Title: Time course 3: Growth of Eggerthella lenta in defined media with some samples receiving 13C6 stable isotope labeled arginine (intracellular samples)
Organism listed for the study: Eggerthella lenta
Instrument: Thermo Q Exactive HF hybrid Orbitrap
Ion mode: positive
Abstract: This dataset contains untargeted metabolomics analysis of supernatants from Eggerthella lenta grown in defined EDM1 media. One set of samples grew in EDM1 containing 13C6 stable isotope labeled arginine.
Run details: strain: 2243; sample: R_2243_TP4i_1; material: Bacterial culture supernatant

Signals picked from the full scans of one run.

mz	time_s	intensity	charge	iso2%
186.1130	355	5.5e4	-	-
158.0195	355	5.3e4	-	-
314.1811	356	2.2e5	-	-
198.1814	356	1.9e5	-	-
161.0923	356	1.8e5	-	-
196.1615	356	1.7e5	-	-
90.0551	357	3.7e5	-	-
214.0706	357	3.2e5	-	-
150.0584	357	1.0e5	-	-
196.1531	357	6.8e4	-	-
164.1283	357	5.5e4	-	-
72.0809	357	7.3e5	-	-
213.2127	357	1.6e5	-	-
214.9721	357	1.6e5	-	-
126.1027	357	1.2e5	-	-
196.1836	357	9.0e4	-	-
154.1088	357	8.4e4	-	-
182.1654	357	8.1e4	-	-
195.1231	357	5.9e4	-	-
314.8501	358	9.1e4	-	-
172.1194	358	8.1e4	-	-
225.1595	358	7.3e4	-	-
196.1197	358	6.9e4	-	-
196.1786	359	2.0e5	-	-
258.1271	359	6.9e4	-	-
214.1232	359	1.4e5	-	-
265.1774	359	8.5e4	-	-
214.0534	359	7.5e4	-	-
324.1841	359	4.7e4	-	-
322.1943	359	4.5e4	-	-
106.0864	360	1.2e5	-	-
226.0904	360	8.4e4	-	-
214.1090	360	3.4e5	-	-
196.2219	360	6.8e4	-	-
214.1487	361	3.3e5	-	-
214.0638	361	1.4e5	-	-
159.0267	362	5.0e4	-	-
214.1393	362	4.6e4	-	-
74.0942	363	1.5e5	-	-
273.2072	363	1.1e5	-	-
72.0809	364	6.3e5	-	-
214.0285	364	1.9e5	-	-
214.0494	364	7.2e4	-	-
78.0422	364	4.4e4	-	-
237.1603	364	9.9e4	-	-
224.1284	365	2.5e5	-	-
198.1768	365	2.1e5	-	-
214.2046	365	4.9e4	-	-
90.0915	365	2.9e5	-	-
215.1048	365	1.1e5	-	-
223.1443	365	9.2e4	-	-
240.2068	365	7.3e4	-	-
196.1615	366	1.5e5	-	-
271.3111	366	7.5e4	-	-
233.1220	367	5.7e4	-	-
73.0762	367	3.9e5	-	-
355.8767	367	5.6e4	-	-
142.0977	367	4.8e4	-	-
362.7596	368	1.9e5	2	-
256.8512	368	1.9e5	3	-
214.1260	368	8.0e4	-	-
242.1759	368	7.3e4	-	-
313.1435	368	5.6e4	-	-
198.1959	368	8.8e4	-	-
196.1836	368	8.1e4	-	-
462.1467	368	4.2e4	-	-
336.5683	369	6.2e4	-	-
182.1178	369	5.2e4	-	-
384.7726	370	5.0e5	2	-
215.1033	370	1.0e5	-	-
526.3616	370	8.1e4	2	-
140.0900	370	6.6e4	-	-
87.0930	370	6.3e4	-	-
463.7831	370	4.8e4	-	-
234.9562	370	4.2e4	-	-
211.1443	370	2.7e5	-	-
198.1769	370	2.4e5	-	-
98.0714	370	1.8e5	-	-
102.0915	370	1.5e5	-	-
351.2440	370	1.5e5	3	-
231.1300	370	6.4e4	-	-
214.2118	370	5.1e4	-	-
72.0809	371	7.2e5	-	-
101.1074	371	4.8e5	-	-
137.0460	371	2.4e5	-	-
269.0886	371	1.2e5	-	-
197.1681	371	8.8e4	-	-
277.8603	371	5.8e4	-	-
371.3159	371	4.9e4	-	-
134.0813	371	4.7e4	-	-
158.1654	372	1.7e5	-	-
61.0529	372	9.9e4	-	-
214.9774	372	7.7e4	-	-
213.2073	372	7.2e4	-	-
199.1572	373	3.0e5	-	-
485.3586	373	1.2e5	-	-
214.0705	374	3.7e5	-	-
239.1389	374	2.4e5	-	-
196.1615	374	2.3e5	-	-
170.0926	374	1.8e5	-	-
